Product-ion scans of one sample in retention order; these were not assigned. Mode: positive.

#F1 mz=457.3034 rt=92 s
457.299;100
59.062;19
296.301;15
440.300;12
440.263;8
156.139;7
399.378;5
440.340;4
439.340;4
103.091;4
88.116;3
107.087;2
161.136;2
314.278;2

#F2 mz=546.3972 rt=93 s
546.393;100
529.372;37
184.072;23
528.348;7
403.231;6
291.232;6
221.145;4
426.153;4
133.085;3
247.204;3
487.214;2
335.253;2
165.091;2
89.061;2

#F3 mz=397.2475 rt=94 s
397.250;100
59.062;45
133.067;14
296.196;11
379.322;7
263.126;7
119.029;6
119.089;6
256.977;3
336.967;3
113.057;2

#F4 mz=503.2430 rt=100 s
503.246;100
460.250;28
340.291;23
59.062;17
444.279;14
164.009;7
119.086;7
486.348;5
105.069;5
486.291;4
445.195;4
88.114;4
459.238;4
133.065;3

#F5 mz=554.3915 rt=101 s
496.339;100
554.391;15
184.073;11
478.326;6

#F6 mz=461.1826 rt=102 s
461.181;100
433.153;41
416.214;40
405.125;22
377.095;14
321.029;10
281.175;9
119.087;9
120.092;6
341.202;6
223.052;6
335.184;5
401.149;5
401.175;5

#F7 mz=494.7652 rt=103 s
435.178;100
88.114;62
478.209;60
477.214;51
229.004;48
436.173;37
183.039;26
413.259;24
477.237;19
379.104;19
184.075;16
478.241;13
477.190;13
435.153;12

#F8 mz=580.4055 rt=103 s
522.355;100
184.072;24
580.407;17
301.140;7
302.143;6

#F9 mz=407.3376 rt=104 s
239.149;100
133.086;78
155.006;37
239.167;27
390.297;23
389.261;23
362.285;22
59.062;15
88.116;15
347.186;15
301.146;14
129.101;13
241.028;12
89.062;11

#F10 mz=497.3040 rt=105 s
184.072;100
479.330;57
185.075;31
104.107;22
105.110;7
314.276;6
124.999;6
495.759;5

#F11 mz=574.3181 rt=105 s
557.284;100
279.159;56
574.316;54
149.023;26
205.085;23
119.085;20
423.216;17
421.203;16
539.277;8
289.142;6
271.133;6

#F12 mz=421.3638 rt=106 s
421.362;100
59.063;19
169.030;10
404.306;8
368.324;8
361.155;8
361.179;8
326.023;7
133.068;7
325.051;5
256.958;5
113.006;4
361.202;3
256.995;2

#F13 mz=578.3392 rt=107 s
518.252;100
457.199;87
578.342;78
88.113;8
533.290;6
475.211;5

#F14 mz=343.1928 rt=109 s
343.194;100
302.146;38
301.142;9
240.238;6
325.194;6
59.064;3
163.070;3
245.073;3
311.203;2
88.114;2
56.964;2
105.031;2

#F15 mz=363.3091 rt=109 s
363.306;100
195.123;76
251.045;33
281.184;21
133.087;20
89.058;13
328.253;10
310.218;6
242.955;6
303.217;6
59.060;5
151.097;5
177.118;4
302.138;4

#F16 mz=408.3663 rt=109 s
408.364;100
149.022;27
391.281;21
124.999;17
195.121;14
184.070;12
86.096;9
155.117;5
184.080;5
279.176;5
363.311;5
373.263;4
363.319;4
166.069;3

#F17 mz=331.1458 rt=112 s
235.148;100
220.125;59
331.149;14
313.139;10
314.146;9
223.149;7
149.024;6
98.985;4
205.104;4

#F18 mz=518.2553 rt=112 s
518.263;100
459.247;72
457.203;66
475.220;14
313.276;9
104.110;7
321.173;6
146.981;4
119.085;4

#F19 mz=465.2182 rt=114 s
235.146;100
331.143;78
237.163;29
220.122;28
313.134;14
223.147;13
259.011;12
197.077;10
299.121;10
119.083;9
369.206;8
409.107;8
167.060;8
377.089;7

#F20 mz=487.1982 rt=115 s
487.199;100
219.057;12
301.139;4
353.128;4
444.270;4
426.270;4
209.076;2
425.260;1
386.209;1
470.258;1
161.014;1
444.297;1

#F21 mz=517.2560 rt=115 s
517.261;100
119.086;25
457.198;20
458.297;14
397.165;10
119.047;8
397.208;7
500.287;7
133.059;5
500.321;4
105.073;4
103.090;4
59.062;3
327.286;3

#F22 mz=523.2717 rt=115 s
184.073;100
523.264;64
505.345;56
185.076;28
104.108;21
59.063;12
105.110;5
340.292;5
125.000;4

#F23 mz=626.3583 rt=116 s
626.362;100
542.320;59
608.356;11
590.337;11
544.338;8
572.330;5
464.299;5
463.220;4
590.370;4
524.314;4
572.347;3
568.240;3
276.063;3
220.036;3

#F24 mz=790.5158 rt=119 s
605.544;100
282.278;31
300.289;24
435.169;22

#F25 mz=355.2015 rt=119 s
355.201;100
159.020;12
215.080;8
149.024;4
337.322;4
337.300;3
213.072;3
295.194;3
57.075;2
323.256;2
297.231;2
59.062;1
199.073;1
82.992;1

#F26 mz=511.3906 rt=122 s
184.073;100
493.347;60
185.076;31
104.107;22
328.292;7
509.734;6
125.000;6
105.110;6

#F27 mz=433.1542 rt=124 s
433.152;100
377.090;42
321.026;15
244.995;5
416.211;4
335.174;4
147.116;3
147.020;3
223.051;3
279.116;2
215.143;2
271.199;2
119.084;2

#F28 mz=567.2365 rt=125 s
567.235;100
59.063;9
421.204;3
482.252;3
507.262;2
497.093;2
526.273;1
184.073;1
526.258;1
509.384;1
526.228;1

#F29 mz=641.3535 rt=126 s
641.346;100
111.091;53
510.354;6
531.281;6
510.376;3
581.245;3
532.340;3
153.140;3

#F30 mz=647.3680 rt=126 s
647.369;100
587.176;24
117.102;17
531.123;14
587.203;6
531.259;5
116.141;3
587.314;3
549.309;2
58.066;2
100.085;2
137.071;2
589.389;1
587.260;1

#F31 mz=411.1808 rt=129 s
411.179;100
133.064;63
296.179;10
304.694;9
277.101;7
111.046;5
310.165;5
133.084;4
369.118;4
351.166;4
328.182;4
277.250;3

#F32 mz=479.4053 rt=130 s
479.404;100
59.062;9
272.137;2
372.106;2
317.200;2
102.126;1
461.399;1
371.105;1

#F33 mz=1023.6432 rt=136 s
492.342;100
493.346;77

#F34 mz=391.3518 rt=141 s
149.023;100
167.034;13
279.160;10
391.351;9

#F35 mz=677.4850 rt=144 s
617.178;100
617.215;27
184.076;16
659.262;14
266.979;13
184.065;12
615.096;11
617.098;8

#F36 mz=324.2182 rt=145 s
324.218;100
149.023;57
279.158;48
205.086;29

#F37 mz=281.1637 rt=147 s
151.028;100
150.026;77
149.024;50
281.165;25
207.092;18
206.087;7

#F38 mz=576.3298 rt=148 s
576.329;100
531.270;72
119.085;22
397.204;10
263.126;9
411.178;6
133.064;5
280.159;3
281.164;3

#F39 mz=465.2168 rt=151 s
235.148;100
331.144;91
293.305;35
220.127;34
237.163;24
311.311;16
223.143;12
447.323;12
197.073;10
448.111;10
447.309;10
301.137;9
281.107;9
361.199;9

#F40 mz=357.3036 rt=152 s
357.300;100
341.101;10
340.361;3
322.326;3
71.089;3
123.112;2
316.214;2
339.340;1
83.085;1
83.055;1
59.061;1
57.071;1
101.056;1
55.057;1

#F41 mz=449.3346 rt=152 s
59.062;100
414.269;16
393.107;15

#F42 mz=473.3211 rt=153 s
473.321;100
59.063;9
85.030;2
293.237;1
295.190;1
301.143;1
301.134;1
416.158;1
413.204;1
174.145;1
383.254;1
353.267;1

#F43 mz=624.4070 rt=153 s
624.413;100
504.299;19
59.063;11
526.270;8
562.317;4
607.348;3
542.269;3
301.137;3
459.210;2
341.090;2
622.420;2
520.296;2
479.184;2
329.008;1

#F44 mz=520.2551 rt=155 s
503.232;100
377.089;93
433.154;49
321.030;34
147.021;8
477.251;7
459.230;7
503.286;6
459.207;5

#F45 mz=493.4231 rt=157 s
493.419;100
59.063;11
364.156;9
434.286;6
215.130;4
476.328;4
215.157;3
374.058;3
102.132;3
451.168;2
433.148;2
476.303;1
102.125;1
335.250;1

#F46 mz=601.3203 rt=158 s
601.327;100
71.062;30
583.393;4
184.071;4
541.314;4
133.087;3
415.253;2
155.102;2
104.105;1

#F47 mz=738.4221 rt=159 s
738.417;100
637.298;22
102.128;17
581.241;6
102.091;2
525.184;1
659.283;1

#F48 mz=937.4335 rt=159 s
937.435;100
659.283;89
301.141;35

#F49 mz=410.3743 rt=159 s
393.346;100
309.211;74
410.372;70
197.128;50
196.125;37
195.121;34
89.059;13
369.229;13
392.354;11
135.088;9
133.083;9
177.110;8
134.089;6
369.248;6

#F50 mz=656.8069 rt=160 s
639.310;100
637.303;57
583.247;34
656.805;20
581.240;18
640.313;11
654.333;9
582.242;8
527.183;8
638.308;4
526.182;4

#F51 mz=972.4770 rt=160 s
637.304;100
654.331;38
972.478;37
581.241;13
638.305;8

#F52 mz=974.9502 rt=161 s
637.303;100
974.957;99
659.285;68
654.326;28
638.308;11
581.238;10
639.312;5
660.285;5
966.448;4

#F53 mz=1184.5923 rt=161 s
531.273;100
1184.598;66
548.299;14
637.301;10
397.201;5
654.329;4

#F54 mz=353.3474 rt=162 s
353.348;100
308.294;94
336.326;24
74.097;4
335.256;4

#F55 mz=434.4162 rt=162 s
434.415;100
88.113;90
399.324;37
417.199;13
417.221;7
417.242;7
417.262;7
119.084;5
91.055;5
135.089;4
59.061;4

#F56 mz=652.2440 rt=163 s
635.282;100
581.241;10
637.296;4

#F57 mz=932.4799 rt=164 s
637.302;100
654.329;65
932.480;21
581.241;10

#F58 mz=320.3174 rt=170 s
107.071;100
303.286;81
320.316;43
89.061;26
303.193;5
285.210;5
85.101;4
200.059;4

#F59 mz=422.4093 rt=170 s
422.409;100
379.370;24
336.322;13
70.067;8
334.308;8
365.358;5
405.351;2
255.229;2
387.327;2
327.034;1
369.327;1
306.089;1
369.353;1

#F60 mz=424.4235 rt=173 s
424.425;100
308.294;44
407.317;17
353.354;7
239.148;7
315.268;3
323.229;2
336.330;2

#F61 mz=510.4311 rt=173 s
449.241;100
184.073;30
104.107;20
167.978;15
492.344;9
283.176;6
493.409;5
467.240;4

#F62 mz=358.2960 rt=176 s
358.294;100
341.092;46
298.275;14
256.964;13
87.043;7
341.305;5
340.016;3
212.238;2

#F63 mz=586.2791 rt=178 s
586.281;100
525.227;96
526.258;83
541.263;12
243.967;8
569.350;7
541.330;6

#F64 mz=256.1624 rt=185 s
163.075;100
239.146;76
154.977;62
105.034;46
239.128;46
127.087;34
133.090;27
113.949;24
84.082;18
214.149;17
77.040;16
117.087;15
59.051;10
151.097;9

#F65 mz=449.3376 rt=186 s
449.338;100
59.062;43
367.277;10
389.262;10
243.012;5
417.152;4
243.029;3
147.017;3

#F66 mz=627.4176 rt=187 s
627.426;100
219.173;51
301.138;7
349.282;4
59.064;3
610.375;3

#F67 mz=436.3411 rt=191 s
436.345;100
391.282;29
149.023;24
377.125;9
419.366;8
167.031;5
419.342;5
419.310;5
401.298;3
401.339;3
279.149;3
183.950;3
269.253;3
395.102;3

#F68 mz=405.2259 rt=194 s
323.224;100
405.227;96
345.218;17
364.259;12
341.240;11
327.288;7
345.298;7
253.248;7
387.330;5

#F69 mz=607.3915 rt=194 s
301.141;100
323.228;79
329.242;52

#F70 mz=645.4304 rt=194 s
301.140;100
367.281;14
301.078;4

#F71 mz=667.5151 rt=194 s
667.517;100
309.209;16
607.492;12
323.225;10
383.249;3
341.230;1
365.239;1

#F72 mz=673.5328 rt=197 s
329.241;100
673.532;88
367.281;17
389.263;6
613.495;4

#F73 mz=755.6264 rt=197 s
755.631;100
411.246;29
695.529;20
329.247;13
695.500;12
59.065;7
411.274;6
695.478;6
469.286;4
367.270;3
367.288;3
711.516;3
219.179;2
397.234;2

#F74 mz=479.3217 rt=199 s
479.325;100
88.112;26
59.063;22
89.117;6
419.361;2
443.270;2
323.229;2
438.306;2
421.205;1
419.220;1
461.384;1
167.997;1

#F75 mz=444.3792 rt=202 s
444.379;100
59.063;31
324.228;13
323.225;4
384.250;3
427.374;3
310.214;2
185.116;1

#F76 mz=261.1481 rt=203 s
98.976;100
220.058;20
140.000;16
160.035;13
201.063;13
172.114;12
201.050;10
244.115;7
244.168;7
99.980;7
201.087;6
159.017;6
141.041;5

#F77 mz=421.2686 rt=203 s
421.271;100
386.336;61
169.028;53
404.348;33
113.002;10
403.341;5
256.976;5
389.319;5
339.200;4
257.000;4
154.934;3
83.049;3

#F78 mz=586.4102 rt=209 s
569.382;100
586.408;53
119.086;14
281.143;5
135.078;5

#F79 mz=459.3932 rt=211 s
459.393;100
301.138;39
59.063;35
401.347;5
399.305;4
392.336;4
442.334;3
442.378;3
69.047;2
441.391;2
424.386;2
181.081;2

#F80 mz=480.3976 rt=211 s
480.393;100
88.113;62
339.286;39
89.116;21
451.293;12
167.993;11
463.400;8
308.330;7
463.371;5
462.261;5
462.343;5
223.063;5
326.344;4
330.217;3

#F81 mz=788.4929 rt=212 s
788.502;100
603.531;85
184.072;23
398.293;4
786.027;3

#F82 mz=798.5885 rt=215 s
391.281;100
798.580;22
149.023;13
279.158;8
167.033;5

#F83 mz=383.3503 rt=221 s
301.141;100
109.102;40
365.341;10
127.111;7
323.228;6
81.072;5
67.057;4

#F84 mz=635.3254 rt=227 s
635.323;100
579.262;17
523.199;12
467.139;5
219.174;3
361.093;2
163.111;2
271.204;2
279.110;1
223.050;1
335.185;1
241.192;1
618.437;1
215.141;1

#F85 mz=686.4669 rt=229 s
391.283;100
279.159;32
149.022;21
205.085;6
167.032;6
408.307;5

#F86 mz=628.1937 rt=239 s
371.099;100
628.196;98
355.069;73
445.120;25
223.063;19
281.050;18
341.022;17
266.996;15
429.090;11
593.160;8
207.032;7
611.294;6
611.173;5
611.335;5

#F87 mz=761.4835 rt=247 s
761.483;100
219.174;64
744.456;9
179.107;3
688.394;3

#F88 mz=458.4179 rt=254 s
458.415;100
88.113;67
398.296;15
441.316;13
416.347;9
398.348;6
441.385;5
423.357;5
423.379;4
377.323;3
441.347;3
409.362;3
391.357;3

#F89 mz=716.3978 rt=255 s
716.400;100
699.372;71
601.515;32
565.298;23
563.285;13
119.087;12
431.226;10
699.515;5
601.553;4
285.167;4
699.473;4
437.355;4
413.210;4
395.207;3

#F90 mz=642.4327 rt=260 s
625.409;100
642.438;96
491.333;73
357.265;47
473.325;34
119.084;19
211.204;17
625.368;5
625.479;4

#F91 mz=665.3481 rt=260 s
665.347;100
237.162;17
119.087;10
411.181;9
133.065;8
429.192;7
279.121;6
441.191;5
235.145;4
531.273;4
307.125;2
369.227;2
545.249;2
307.112;2

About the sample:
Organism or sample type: Mus musculus
Time: 16 weeks of age
Treatment: high-fat diet plus streptozotocin
Material: sciatic nerve
Strain: C57BL/6
Study: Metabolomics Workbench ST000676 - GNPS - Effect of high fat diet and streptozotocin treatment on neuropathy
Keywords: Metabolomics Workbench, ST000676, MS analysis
